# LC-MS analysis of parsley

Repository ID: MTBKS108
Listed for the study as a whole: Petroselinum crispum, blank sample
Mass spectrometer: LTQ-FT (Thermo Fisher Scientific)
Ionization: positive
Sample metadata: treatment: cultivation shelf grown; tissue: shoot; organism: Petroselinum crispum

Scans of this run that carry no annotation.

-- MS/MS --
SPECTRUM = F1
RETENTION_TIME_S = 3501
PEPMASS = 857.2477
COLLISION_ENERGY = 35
"Mass","Height (%)"
"271.073","65"
"367.072","3"
"433.275","5"
"475.115","3"
"519.229","100"
"520.293","2"
"576.390","2"
"608.196","2"
"609.237","6"
"651.434","2"
"676.221","2"
"709.600","1"
"712.289","2"
"721.711","1"
"725.254","2"
"770.759","2"
"773.849","1"
"812.822","3"
"813.585","2"
"827.596","2"
"839.007","16"
"847.773","2"

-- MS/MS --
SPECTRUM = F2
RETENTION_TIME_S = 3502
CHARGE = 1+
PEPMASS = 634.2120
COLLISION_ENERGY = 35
"Mass","Height (%)"
"272.234","7"
"303.268","9"
"440.469","8"
"450.375","8"
"457.367","10"
"489.674","7"
"508.336","21"
"509.286","11"
"512.964","7"
"548.239","7"
"571.477","17"
"572.254","9"
"587.381","20"
"589.115","11"
"590.046","10"
"597.407","26"
"598.397","18"
"601.315","23"
"602.557","16"
"615.313","100"
"616.320","51"
"618.053","11"

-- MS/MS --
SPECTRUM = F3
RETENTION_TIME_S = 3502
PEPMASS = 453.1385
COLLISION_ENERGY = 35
"Mass","Height (%)"
"147.061","100"
"165.045","7"
"187.009","6"
"231.038","8"
"255.062","6"
"257.208","5"
"271.117","17"
"273.247","10"
"289.076","15"
"291.111","31"
"309.023","24"
"313.204","8"
"331.302","11"
"349.267","6"
"351.181","49"
"381.201","5"
"389.275","5"
"409.305","5"
"416.980","11"
"434.373","36"
"435.345","46"
"443.774","8"

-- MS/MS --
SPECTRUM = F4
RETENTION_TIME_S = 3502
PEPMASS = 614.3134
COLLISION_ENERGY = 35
"Mass","Height (%)"
"289.227","5"
"345.737","7"
"347.387","8"
"348.417","8"
"365.299","33"
"449.035","18"
"450.062","30"
"478.290","8"
"523.085","4"
"527.470","9"
"528.388","6"
"550.340","4"
"551.512","5"
"568.132","7"
"569.497","100"
"570.501","39"
"574.355","5"
"578.809","7"
"581.368","5"
"582.381","5"
"595.395","80"
"596.469","42"

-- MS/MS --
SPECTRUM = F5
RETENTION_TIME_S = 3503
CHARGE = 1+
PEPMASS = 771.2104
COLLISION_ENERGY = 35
"Mass","Height (%)"
"271.061","100"
"286.129","3"
"301.197","14"
"522.582","2"
"727.157","1"
"753.585","2"

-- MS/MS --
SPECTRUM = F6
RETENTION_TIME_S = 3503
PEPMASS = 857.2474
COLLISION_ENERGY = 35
"Mass","Height (%)"
"271.071","56"
"313.231","3"
"433.250","4"
"519.164","100"
"520.107","2"
"530.430","1"
"587.160","2"
"591.254","6"
"608.104","1"
"609.134","4"
"645.422","1"
"651.381","1"
"715.570","2"
"737.066","1"
"771.297","4"
"802.822","2"
"813.193","2"
"821.633","3"
"827.536","2"
"830.386","1"
"838.411","5"
"839.280","15"

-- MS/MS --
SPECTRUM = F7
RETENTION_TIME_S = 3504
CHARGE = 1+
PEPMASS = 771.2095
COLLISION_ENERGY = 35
"Mass","Height (%)"
"271.114","100"
"301.100","9"
"522.509","1"
"752.466","2"
"753.540","3"

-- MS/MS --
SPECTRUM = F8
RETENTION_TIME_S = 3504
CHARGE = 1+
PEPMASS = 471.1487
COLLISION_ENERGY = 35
"Mass","Height (%)"
"203.162","6"
"212.205","8"
"236.974","8"
"271.058","7"
"289.174","9"
"293.109","6"
"306.970","9"
"309.228","10"
"322.108","9"
"338.800","6"
"383.319","9"
"385.328","19"
"409.460","8"
"411.119","9"
"427.432","21"
"430.068","11"
"434.530","7"
"435.245","27"
"441.013","9"
"447.288","9"
"452.501","29"
"453.112","100"

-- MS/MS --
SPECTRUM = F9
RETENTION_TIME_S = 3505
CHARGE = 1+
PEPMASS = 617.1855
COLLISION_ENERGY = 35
"Mass","Height (%)"
"447.372","2"
"454.044","3"
"460.395","3"
"465.485","3"
"479.987","3"
"497.078","4"
"526.842","4"
"552.053","2"
"555.264","4"
"556.372","5"
"564.628","3"
"571.388","5"
"573.281","11"
"574.314","3"
"581.388","14"
"582.318","14"
"583.337","5"
"585.468","3"
"599.333","100"
"600.338","40"
"601.180","3"
"608.175","2"

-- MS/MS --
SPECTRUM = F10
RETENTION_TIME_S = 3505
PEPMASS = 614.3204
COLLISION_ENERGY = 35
"Mass","Height (%)"
"345.187","5"
"365.418","6"
"388.156","4"
"420.106","4"
"431.910","4"
"449.090","9"
"450.151","24"
"481.208","4"
"520.466","5"
"522.951","4"
"527.498","4"
"542.234","6"
"551.614","10"
"553.722","5"
"569.403","100"
"570.491","33"
"582.253","6"
"583.389","4"
"595.369","56"
"596.276","57"
"597.071","10"
"603.695","4"

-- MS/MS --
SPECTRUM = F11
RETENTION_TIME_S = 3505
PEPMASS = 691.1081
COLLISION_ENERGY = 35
"Mass","Height (%)"
"270.181","22"
"271.191","19"
"446.409","17"
"528.321","16"
"541.296","17"
"556.560","16"
"558.373","14"
"583.477","14"
"607.811","16"
"613.757","15"
"627.895","19"
"631.529","36"
"633.889","15"
"637.413","15"
"641.402","16"
"647.412","15"
"657.520","14"
"658.632","34"
"659.330","43"
"663.313","21"
"672.297","100"
"673.235","84"

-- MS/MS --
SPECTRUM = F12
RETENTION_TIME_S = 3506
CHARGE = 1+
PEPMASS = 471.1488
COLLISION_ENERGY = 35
"Mass","Height (%)"
"218.017","12"
"231.091","10"
"289.009","15"
"295.077","16"
"303.289","10"
"367.386","11"
"371.070","10"
"380.411","13"
"382.828","14"
"384.018","10"
"385.343","13"
"407.489","10"
"427.125","12"
"429.066","12"
"430.006","14"
"430.904","13"
"435.076","42"
"440.683","9"
"442.262","9"
"446.897","11"
"452.359","67"
"453.182","100"

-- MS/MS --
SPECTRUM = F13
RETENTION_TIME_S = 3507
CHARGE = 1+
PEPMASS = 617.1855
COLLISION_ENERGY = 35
"Mass","Height (%)"
"287.289","4"
"297.225","3"
"301.334","4"
"303.192","4"
"315.093","9"
"460.354","3"
"484.132","4"
"529.214","4"
"555.323","3"
"556.673","9"
"571.375","4"
"572.182","6"
"573.188","13"
"574.047","11"
"581.350","18"
"582.258","19"
"583.325","6"
"584.597","5"
"585.547","5"
"589.501","5"
"599.320","100"
"600.364","39"

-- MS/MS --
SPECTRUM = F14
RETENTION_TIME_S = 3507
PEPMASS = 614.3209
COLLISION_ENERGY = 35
"Mass","Height (%)"
"284.089","5"
"291.000","4"
"366.373","6"
"432.034","5"
"449.085","4"
"450.170","9"
"483.548","4"
"490.259","6"
"503.199","6"
"527.449","6"
"531.661","8"
"553.114","6"
"555.481","5"
"569.390","100"
"570.413","24"
"581.686","6"
"582.346","5"
"583.411","13"
"585.252","6"
"595.395","51"
"596.267","31"
"605.109","5"

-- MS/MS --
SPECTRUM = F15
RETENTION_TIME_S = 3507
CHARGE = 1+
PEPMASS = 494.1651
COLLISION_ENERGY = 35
"Mass","Height (%)"
"146.889","3"
"150.118","5"
"156.072","4"
"167.992","16"
"168.971","5"
"186.001","22"
"187.013","3"
"250.160","5"
"268.130","21"
"270.089","6"
"272.136","3"
"286.167","3"
"294.152","3"
"312.260","23"
"330.145","100"
"348.280","40"
"350.148","7"
"374.131","3"
"432.292","6"
"458.372","4"
"475.281","18"
"476.285","20"

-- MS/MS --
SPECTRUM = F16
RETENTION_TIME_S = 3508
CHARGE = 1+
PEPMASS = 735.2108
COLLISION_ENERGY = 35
"Mass","Height (%)"
"271.099","100"
"313.160","2"
"344.953","1"
"433.080","5"
"475.201","3"
"487.217","6"
"501.195","2"
"519.157","55"
"649.232","6"
"691.247","1"
"717.289","3"

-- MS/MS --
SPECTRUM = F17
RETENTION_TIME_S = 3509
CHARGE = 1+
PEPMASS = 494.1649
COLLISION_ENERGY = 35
"Mass","Height (%)"
"150.017","5"
"168.032","12"
"168.967","3"
"186.035","23"
"186.989","3"
"204.930","4"
"209.234","3"
"250.006","4"
"268.122","21"
"271.066","3"
"276.022","4"
"286.238","5"
"294.176","6"
"312.239","22"
"330.132","100"
"348.120","35"
"350.248","4"
"386.274","3"
"432.177","7"
"462.380","3"
"475.217","13"
"476.297","17"

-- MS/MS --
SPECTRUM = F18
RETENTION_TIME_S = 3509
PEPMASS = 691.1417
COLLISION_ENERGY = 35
"Mass","Height (%)"
"270.076","19"
"288.292","12"
"319.154","11"
"365.258","13"
"371.243","11"
"409.166","10"
"420.102","20"
"528.284","16"
"529.404","10"
"540.183","14"
"559.151","17"
"565.187","9"
"640.991","12"
"645.338","17"
"646.911","33"
"655.508","35"
"658.707","25"
"659.435","28"
"671.827","10"
"672.738","59"
"673.520","100"
"679.074","11"

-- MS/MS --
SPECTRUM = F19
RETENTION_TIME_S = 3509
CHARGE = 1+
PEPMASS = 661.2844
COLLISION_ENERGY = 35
"Mass","Height (%)"
"374.084","5"
"387.278","7"
"398.414","4"
"463.448","5"
"504.317","20"
"506.407","28"
"508.517","9"
"512.313","6"
"536.239","4"
"538.293","5"
"560.757","6"
"569.198","4"
"585.394","6"
"611.158","24"
"616.314","9"
"617.333","36"
"624.892","6"
"625.532","5"
"628.199","9"
"629.317","97"
"642.467","24"
"643.334","100"

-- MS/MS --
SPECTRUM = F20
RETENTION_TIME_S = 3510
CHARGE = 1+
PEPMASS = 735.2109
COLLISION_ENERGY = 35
"Mass","Height (%)"
"216.957","1"
"271.133","100"
"272.100","17"
"313.201","2"
"433.031","4"
"434.074","2"
"475.080","3"
"476.237","1"
"487.154","5"
"488.223","2"
"501.211","2"
"519.172","48"
"520.166","15"
"649.143","7"
"650.162","2"
"691.259","1"
"717.163","3"
"718.227","2"

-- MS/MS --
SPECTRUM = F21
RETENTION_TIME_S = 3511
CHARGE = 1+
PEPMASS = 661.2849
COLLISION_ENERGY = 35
"Mass","Height (%)"
"373.395","5"
"467.688","4"
"504.372","17"
"506.238","16"
"526.207","6"
"536.899","5"
"538.272","5"
"557.309","5"
"582.274","6"
"584.694","4"
"610.514","7"
"611.373","25"
"616.747","9"
"617.382","14"
"621.389","4"
"624.677","7"
"625.433","7"
"628.504","17"
"629.319","51"
"643.256","100"
"644.569","8"
"645.447","4"

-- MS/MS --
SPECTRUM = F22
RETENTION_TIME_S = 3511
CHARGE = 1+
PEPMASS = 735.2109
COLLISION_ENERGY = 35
"Mass","Height (%)"
"271.095","100"
"272.036","64"
"273.108","17"
"313.751","2"
"432.908","4"
"434.018","4"
"475.089","3"
"476.415","4"
"488.317","3"
"489.232","4"
"502.181","4"
"519.161","34"
"520.223","60"
"521.266","25"
"602.140","4"
"650.129","7"
"651.150","9"
"692.226","5"
"693.640","3"
"699.867","3"
"718.386","8"
"719.290","7"

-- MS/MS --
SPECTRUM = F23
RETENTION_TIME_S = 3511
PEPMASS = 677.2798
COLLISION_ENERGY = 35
"Mass","Height (%)"
"271.257","17"
"313.110","17"
"337.128","13"
"383.158","14"
"408.342","11"
"454.315","12"
"455.168","13"
"511.229","41"
"512.311","33"
"529.170","72"
"530.309","39"
"547.210","62"
"548.149","22"
"601.366","38"
"602.389","23"
"617.221","11"
"627.273","17"
"640.370","8"
"641.452","23"
"645.457","16"
"658.243","51"
"659.388","100"

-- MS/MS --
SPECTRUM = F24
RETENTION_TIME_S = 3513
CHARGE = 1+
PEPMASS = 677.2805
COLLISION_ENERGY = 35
"Mass","Height (%)"
"271.202","12"
"300.921","14"
"313.142","12"
"319.227","16"
"337.047","19"
"436.169","13"
"454.187","13"
"455.240","15"
"511.250","54"
"512.278","37"
"529.195","100"
"530.189","61"
"547.255","56"
"548.277","31"
"601.399","33"
"602.326","23"
"627.289","14"
"633.284","11"
"641.313","15"
"645.262","20"
"658.316","56"
"659.326","87"

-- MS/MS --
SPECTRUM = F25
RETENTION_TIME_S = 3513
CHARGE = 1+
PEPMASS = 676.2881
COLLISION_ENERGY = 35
"Mass","Height (%)"
"306.981","5"
"309.211","11"
"313.262","7"
"326.188","11"
"408.374","8"
"410.468","5"
"413.134","5"
"426.210","6"
"427.297","4"
"436.209","20"
"454.142","7"
"511.298","53"
"529.194","100"
"546.763","6"
"547.365","38"
"583.437","13"
"601.335","41"
"640.479","13"
"643.546","6"
"644.514","5"
"657.629","15"
"658.334","46"

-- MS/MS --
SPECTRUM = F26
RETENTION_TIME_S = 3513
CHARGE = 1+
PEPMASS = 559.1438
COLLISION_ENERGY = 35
"Mass","Height (%)"
"368.383","10"
"374.923","11"
"379.077","11"
"398.397","13"
"411.787","10"
"426.001","13"
"479.427","12"
"488.960","15"
"497.231","9"
"500.676","19"
"504.848","26"
"515.351","34"
"523.316","35"
"525.040","12"
"528.166","21"
"531.456","16"
"532.514","10"
"533.452","14"
"541.380","100"
"542.294","94"
"543.437","13"
"551.215","33"

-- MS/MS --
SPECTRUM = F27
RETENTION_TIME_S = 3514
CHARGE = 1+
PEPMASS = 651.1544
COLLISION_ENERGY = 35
"Mass","Height (%)"
"271.076","100"
"272.060","14"
"403.206","2"
"433.138","5"
"434.204","1"
"475.219","4"
"519.132","64"
"520.215","13"
"565.127","6"
"566.244","2"
"607.203","1"
"633.284","2"

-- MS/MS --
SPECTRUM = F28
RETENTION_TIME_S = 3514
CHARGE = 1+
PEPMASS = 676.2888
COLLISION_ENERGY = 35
"Mass","Height (%)"
"210.022","6"
"307.026","6"
"309.153","13"
"313.215","7"
"326.199","11"
"408.288","11"
"410.473","8"
"426.234","6"
"429.307","7"
"436.401","8"
"454.258","18"
"455.265","6"
"493.273","7"
"511.329","58"
"528.681","9"
"529.308","100"
"547.268","72"
"583.341","8"
"601.432","42"
"640.425","18"
"657.540","14"
"658.305","52"

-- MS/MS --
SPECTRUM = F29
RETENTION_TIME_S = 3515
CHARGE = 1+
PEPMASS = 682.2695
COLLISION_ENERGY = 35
"Mass","Height (%)"
"193.176","4"
"221.234","9"
"223.109","100"
"231.066","8"
"249.309","5"
"267.166","6"
"273.093","6"
"286.207","5"
"287.037","5"
"301.125","59"
"302.199","82"
"389.174","19"
"407.028","14"
"424.682","7"
"453.079","13"
"464.085","12"
"506.061","11"
"549.178","20"
"550.236","56"
"596.192","7"
"663.488","10"
"664.363","5"

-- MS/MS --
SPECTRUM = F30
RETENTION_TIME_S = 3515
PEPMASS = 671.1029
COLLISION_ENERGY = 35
"Mass","Height (%)"
"275.074","7"
"395.138","7"
"404.778","13"
"447.211","31"
"470.207","9"
"505.931","17"
"507.001","100"
"514.381","7"
"519.237","13"
"527.192","10"
"540.560","7"
"541.481","6"
"556.236","8"
"569.098","11"
"580.157","9"
"625.766","15"
"634.552","7"
"638.421","19"
"639.128","8"
"652.396","40"
"653.407","41"
"662.556","15"

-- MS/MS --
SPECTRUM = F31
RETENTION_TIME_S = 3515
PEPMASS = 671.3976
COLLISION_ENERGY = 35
"Mass","Height (%)"
"227.018","2"
"311.121","2"
"405.129","4"
"422.984","4"
"429.142","5"
"447.014","11"
"451.430","3"
"463.013","5"
"465.071","3"
"489.194","3"
"507.059","100"
"508.151","2"
"519.236","4"
"527.255","5"
"565.265","2"
"569.052","3"
"581.621","4"
"605.769","2"
"611.316","3"
"639.463","5"
"643.210","2"
"653.361","16"

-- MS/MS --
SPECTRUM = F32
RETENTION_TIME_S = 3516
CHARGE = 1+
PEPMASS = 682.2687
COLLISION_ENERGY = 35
"Mass","Height (%)"
"208.210","4"
"221.280","8"
"223.193","97"
"231.033","14"
"265.045","6"
"286.169","6"
"287.088","11"
"301.084","100"
"302.100","66"
"389.115","10"
"407.162","18"
"453.165","11"
"464.163","6"
"506.132","8"
"549.257","25"
"550.102","61"
"595.476","5"
"596.204","9"
"637.458","4"
"650.357","6"
"663.463","12"
"664.472","10"

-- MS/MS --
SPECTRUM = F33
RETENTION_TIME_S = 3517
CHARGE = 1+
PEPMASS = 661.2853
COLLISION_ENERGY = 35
"Mass","Height (%)"
"389.323","8"
"405.455","7"
"469.326","10"
"504.326","15"
"507.421","16"
"508.186","11"
"509.235","16"
"527.512","8"
"533.654","9"
"565.960","29"
"567.707","10"
"586.191","10"
"600.336","16"
"601.577","7"
"612.437","10"
"618.196","19"
"625.980","8"
"629.010","24"
"630.133","55"
"631.021","21"
"643.449","58"
"644.370","100"

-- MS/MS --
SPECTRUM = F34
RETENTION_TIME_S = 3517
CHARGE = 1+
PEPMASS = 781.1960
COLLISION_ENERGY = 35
"Mass","Height (%)"
"245.057","2"
"271.120","68"
"313.158","2"
"345.139","1"
"401.192","1"
"433.208","6"
"475.080","2"
"493.207","1"
"501.183","2"
"519.180","100"
"523.127","1"
"533.275","10"
"561.168","1"
"646.280","1"
"657.363","2"
"695.124","4"
"737.482","2"
"762.375","3"
"763.437","2"

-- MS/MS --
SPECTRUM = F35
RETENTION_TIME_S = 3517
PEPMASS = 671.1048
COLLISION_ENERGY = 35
"Mass","Height (%)"
"229.236","12"
"272.061","12"
"281.212","8"
"343.329","15"
"407.720","18"
"420.129","9"
"447.234","28"
"489.256","10"
"506.799","100"
"507.471","19"
"508.504","12"
"564.388","12"
"565.432","9"
"569.260","23"
"625.661","16"
"626.466","15"
"627.402","16"
"639.558","19"
"641.089","14"
"643.267","19"
"652.363","60"
"653.483","36"

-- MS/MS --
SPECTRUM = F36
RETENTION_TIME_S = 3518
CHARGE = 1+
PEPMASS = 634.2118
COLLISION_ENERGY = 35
"Mass","Height (%)"
"308.146","10"
"330.078","8"
"409.221","19"
"410.489","10"
"452.885","20"
"455.346","7"
"460.108","10"
"474.784","9"
"503.044","7"
"533.417","10"
"545.512","7"
"554.515","12"
"572.376","11"
"573.356","13"
"589.473","12"
"591.106","12"
"599.325","11"
"602.313","19"
"603.309","8"
"616.362","95"
"617.427","100"
"618.310","16"

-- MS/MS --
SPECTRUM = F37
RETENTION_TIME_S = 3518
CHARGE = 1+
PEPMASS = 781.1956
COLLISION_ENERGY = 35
"Mass","Height (%)"
"245.139","3"
"271.052","79"
"313.147","2"
"433.195","8"
"475.190","3"
"501.251","3"
"511.320","2"
"515.061","2"
"519.238","100"
"533.232","10"
"561.131","2"
"645.365","1"
"646.435","1"
"695.154","7"
"737.275","2"
"762.581","4"
"763.416","2"

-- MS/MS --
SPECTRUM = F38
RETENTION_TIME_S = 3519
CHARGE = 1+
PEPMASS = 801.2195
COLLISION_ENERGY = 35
"Mass","Height (%)"
"258.078","2"
"271.101","1"
"286.138","10"
"301.125","100"
"651.156","1"
"782.952","1"

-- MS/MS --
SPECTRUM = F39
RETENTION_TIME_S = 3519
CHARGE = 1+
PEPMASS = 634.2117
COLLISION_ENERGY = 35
"Mass","Height (%)"
"255.036","10"
"308.292","14"
"342.157","27"
"367.064","11"
"394.065","11"
"410.361","11"
"435.531","9"
"453.880","18"
"503.006","11"
"509.193","16"
"535.034","12"
"570.243","10"
"590.585","10"
"591.254","21"
"592.121","9"
"598.326","14"
"599.504","23"
"602.253","11"
"606.500","15"
"616.416","100"
"617.338","70"
"619.962","22"

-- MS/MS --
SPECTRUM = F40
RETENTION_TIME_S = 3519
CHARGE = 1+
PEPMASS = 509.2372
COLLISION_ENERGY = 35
"Mass","Height (%)"
"261.100","10"
"293.230","6"
"305.225","7"
"329.245","18"
"330.161","6"
"337.382","10"
"342.227","6"
"347.175","7"
"357.141","8"
"359.326","6"
"369.809","7"
"421.349","8"
"427.263","12"
"447.278","12"
"449.133","9"
"451.376","7"
"465.387","34"
"468.029","9"
"473.336","10"
"481.304","7"
"490.985","100"
"491.707","10"

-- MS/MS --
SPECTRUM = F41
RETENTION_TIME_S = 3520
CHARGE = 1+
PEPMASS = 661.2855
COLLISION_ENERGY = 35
"Mass","Height (%)"
"303.146","23"
"415.265","11"
"484.428","13"
"508.372","19"
"509.286","11"
"538.433","14"
"539.240","12"
"550.723","12"
"565.689","14"
"581.921","15"
"599.179","16"
"600.170","12"
"612.021","33"
"617.357","22"
"618.356","20"
"627.215","12"
"629.310","61"
"630.326","80"
"643.416","100"
"644.409","81"
"646.070","19"
"646.898","19"

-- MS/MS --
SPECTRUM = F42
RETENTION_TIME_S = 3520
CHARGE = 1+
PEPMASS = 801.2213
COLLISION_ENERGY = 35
"Mass","Height (%)"
"258.064","2"
"271.137","1"
"286.158","9"
"301.108","100"

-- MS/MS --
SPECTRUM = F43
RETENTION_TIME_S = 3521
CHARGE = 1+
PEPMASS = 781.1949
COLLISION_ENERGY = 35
"Mass","Height (%)"
"245.091","2"
"271.079","84"
"272.120","23"
"313.125","2"
"367.240","1"
"433.086","6"
"434.165","3"
"475.212","4"
"476.259","1"
"501.221","2"
"502.111","1"
"515.402","1"
"519.159","100"
"520.159","59"
"533.289","6"
"534.169","5"
"561.408","2"
"695.106","2"
"696.125","3"
"738.293","1"
"763.360","4"
"764.267","2"

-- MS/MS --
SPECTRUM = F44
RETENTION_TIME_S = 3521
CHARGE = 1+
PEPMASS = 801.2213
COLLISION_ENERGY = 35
"Mass","Height (%)"
"258.048","2"
"286.118","7"
"287.153","1"
"301.111","100"
"302.096","24"

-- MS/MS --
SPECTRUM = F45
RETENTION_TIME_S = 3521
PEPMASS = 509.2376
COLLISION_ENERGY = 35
"Mass","Height (%)"
"251.115","14"
"286.873","19"
"289.201","12"
"293.136","14"
"358.096","24"
"376.654","16"
"392.674","12"
"407.234","21"
"411.336","15"
"448.710","14"
"460.277","13"
"461.379","24"
"462.788","17"
"465.274","22"
"473.352","26"
"477.214","23"
"479.297","18"
"481.257","13"
"491.129","100"
"492.257","14"
"499.707","26"
"500.453","35"

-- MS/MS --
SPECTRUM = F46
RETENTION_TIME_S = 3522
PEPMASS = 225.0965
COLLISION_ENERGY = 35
"Mass","Height (%)"
"131.009","3"
"147.013","5"
"151.140","4"
"152.996","3"
"155.118","4"
"162.974","7"
"165.008","6"
"169.083","6"
"179.081","7"
"181.147","4"
"182.098","9"
"183.033","10"
"184.048","28"
"189.042","26"
"196.148","5"
"197.121","11"
"204.075","3"
"206.944","100"
"207.983","6"
"209.058","20"
"209.937","5"
"211.080","3"

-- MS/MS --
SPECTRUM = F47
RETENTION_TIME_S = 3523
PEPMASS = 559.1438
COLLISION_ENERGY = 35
"Mass","Height (%)"
"315.161","12"
"351.280","14"
"367.221","10"
"413.201","28"
"418.396","11"
"425.148","9"
"430.378","11"
"443.324","12"
"463.664","11"
"472.121","11"
"486.555","10"
"513.360","19"
"514.720","34"
"515.605","11"
"522.418","21"
"524.454","10"
"525.332","11"
"532.858","12"
"540.311","49"
"541.332","100"
"542.161","10"
"543.350","18"

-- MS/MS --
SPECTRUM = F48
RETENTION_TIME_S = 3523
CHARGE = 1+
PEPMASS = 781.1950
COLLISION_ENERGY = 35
"Mass","Height (%)"
"245.208","2"
"271.032","72"
"272.145","22"
"313.159","2"
"433.154","9"
"434.146","5"
"475.207","4"
"476.181","3"
"501.201","2"
"502.215","1"
"515.279","2"
"519.150","100"
"520.247","52"
"533.278","7"
"534.350","3"
"695.132","4"
"696.080","3"
"745.245","1"
"763.459","5"
"764.512","2"

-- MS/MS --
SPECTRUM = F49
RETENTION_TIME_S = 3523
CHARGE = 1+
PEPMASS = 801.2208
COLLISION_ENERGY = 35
"Mass","Height (%)"
"258.057","2"
"286.097","10"
"287.068","2"
"301.104","100"
"302.122","19"

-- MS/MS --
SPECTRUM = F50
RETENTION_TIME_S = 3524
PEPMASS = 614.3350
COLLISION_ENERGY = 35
"Mass","Height (%)"
"345.999","14"
"347.025","16"
"430.518","17"
"432.044","17"
"441.357","22"
"449.957","26"
"475.580","18"
"477.155","11"
"527.638","15"
"528.286","27"
"532.881","13"
"542.311","21"
"554.470","12"
"568.690","12"
"569.360","26"
"570.408","49"
"575.363","24"
"581.473","15"
"582.320","25"
"595.663","100"
"596.369","82"
"597.530","25"

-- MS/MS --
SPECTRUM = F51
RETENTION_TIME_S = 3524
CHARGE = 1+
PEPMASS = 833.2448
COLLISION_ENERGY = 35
"Mass","Height (%)"
"261.158","7"
"271.152","56"
"279.121","6"
"313.062","3"
"315.211","29"
"433.174","9"
"519.213","100"
"527.392","3"
"563.664","2"
"585.257","13"
"657.304","2"
"685.617","3"
"698.319","3"
"701.337","7"
"713.312","3"
"746.882","3"
"752.687","5"
"766.415","3"
"774.966","3"
"799.986","3"
"814.441","12"
"815.412","13"

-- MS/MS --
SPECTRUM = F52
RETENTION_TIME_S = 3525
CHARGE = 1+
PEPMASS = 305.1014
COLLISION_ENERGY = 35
"Mass","Height (%)"
"202.993","100"
"287.266","2"

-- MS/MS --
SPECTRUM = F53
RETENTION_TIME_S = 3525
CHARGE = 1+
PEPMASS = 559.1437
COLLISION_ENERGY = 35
"Mass","Height (%)"
"219.271","18"
"272.014","21"
"367.415","18"
"376.311","24"
"390.328","19"
"395.326","18"
"411.289","23"
"414.337","15"
"421.176","14"
"429.228","15"
"455.330","21"
"476.915","17"
"486.421","27"
"511.208","15"
"513.350","29"
"514.810","33"
"522.790","31"
"527.281","13"
"538.440","16"
"540.337","66"
"541.256","100"
"550.134","23"

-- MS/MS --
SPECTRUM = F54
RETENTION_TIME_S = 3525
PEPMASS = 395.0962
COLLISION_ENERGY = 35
"Mass","Height (%)"
"119.005","5"
"127.066","3"
"146.965","100"
"165.058","6"
"231.057","5"
"255.198","2"
"291.195","12"
"335.109","1"
"359.300","1"
"376.396","6"
"377.211","24"

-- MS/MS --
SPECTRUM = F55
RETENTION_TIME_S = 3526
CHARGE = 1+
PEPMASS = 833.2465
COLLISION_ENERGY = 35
"Mass","Height (%)"
"261.084","3"
"271.125","57"
"279.255","7"
"313.202","3"
"315.163","29"
"430.251","3"
"433.083","6"
"457.160","3"
"475.150","3"
"519.098","100"
"520.466","3"
"585.348","18"
"607.302","3"
"627.185","3"
"682.341","3"
"701.105","3"
"783.533","3"
"796.473","2"
"797.545","3"
"801.417","3"
"814.412","10"
"815.415","13"

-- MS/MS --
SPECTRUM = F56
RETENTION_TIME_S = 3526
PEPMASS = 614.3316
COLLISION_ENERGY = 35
"Mass","Height (%)"
"311.802","15"
"393.390","26"
"398.134","16"
"432.142","26"
"434.181","19"
"450.245","24"
"467.460","19"
"476.314","16"
"485.433","18"
"490.220","21"
"528.255","63"
"547.951","15"
"553.573","25"
"569.524","67"
"570.285","59"
"581.346","48"
"582.367","25"
"586.452","16"
"587.511","14"
"595.383","92"
"596.374","100"
"597.267","16"

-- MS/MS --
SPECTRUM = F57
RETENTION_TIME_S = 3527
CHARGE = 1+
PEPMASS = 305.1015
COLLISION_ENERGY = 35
"Mass","Height (%)"
"202.996","100"
"287.241","1"

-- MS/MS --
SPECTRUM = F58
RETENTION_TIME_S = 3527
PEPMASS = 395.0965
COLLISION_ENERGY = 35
"Mass","Height (%)"
"118.945","4"
"127.048","2"
"146.975","100"
"165.063","5"
"212.954","1"
"231.040","4"
"273.143","1"
"291.208","13"
"335.137","1"
"359.188","1"
"376.395","5"
"377.219","17"

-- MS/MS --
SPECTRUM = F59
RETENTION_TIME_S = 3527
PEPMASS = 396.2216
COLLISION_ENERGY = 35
"Mass","Height (%)"
"127.008","20"
"145.010","4"
"146.969","38"
"148.069","40"
"212.858","3"
"230.001","7"
"231.081","78"
"239.204","4"
"248.965","24"
"266.134","3"
"291.316","2"
"292.205","9"
"336.320","4"
"341.167","3"
"343.062","66"
"350.413","3"
"358.925","3"
"360.338","26"
"360.977","100"
"377.343","18"
"378.292","32"
"387.345","3"

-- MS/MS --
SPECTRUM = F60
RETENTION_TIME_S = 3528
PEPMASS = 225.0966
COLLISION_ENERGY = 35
"Mass","Height (%)"
"100.139","3"
"105.138","3"
"132.046","3"
"145.103","3"
"147.041","7"
"155.073","3"
"161.134","3"
"162.980","8"
"164.084","3"
"164.935","7"
"166.078","3"
"169.029","3"
"179.088","8"
"181.006","3"
"183.086","12"
"183.888","26"
"189.050","18"
"196.190","4"
"197.153","6"
"206.959","100"
"208.025","3"
"209.028","19"

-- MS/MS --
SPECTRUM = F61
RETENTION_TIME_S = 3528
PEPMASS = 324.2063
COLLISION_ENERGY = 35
"Mass","Height (%)"
"212.074","3"
"268.170","100"
"306.087","3"

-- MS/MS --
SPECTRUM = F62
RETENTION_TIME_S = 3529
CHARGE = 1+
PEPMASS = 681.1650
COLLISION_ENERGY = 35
"Mass","Height (%)"
"258.157","2"
"286.142","12"
"301.210","100"
"433.247","2"
"441.335","1"
"463.104","4"
"505.253","5"
"531.176","1"
"549.212","51"
"595.252","6"
"637.258","3"
"648.370","1"
"649.548","1"
"662.495","5"
"663.396","4"

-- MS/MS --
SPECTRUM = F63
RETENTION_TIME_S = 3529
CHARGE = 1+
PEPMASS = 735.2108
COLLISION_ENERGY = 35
"Mass","Height (%)"
"238.939","1"
"271.092","100"
"272.077","78"
"273.057","17"
"469.335","1"
"487.152","4"
"488.239","10"
"489.228","3"
"501.431","1"
"502.272","1"
"519.056","20"
"520.150","44"
"521.165","19"
"602.595","1"
"603.586","3"
"650.292","3"
"651.129","2"
"692.290","1"
"693.381","1"
"718.419","2"
"719.367","3"
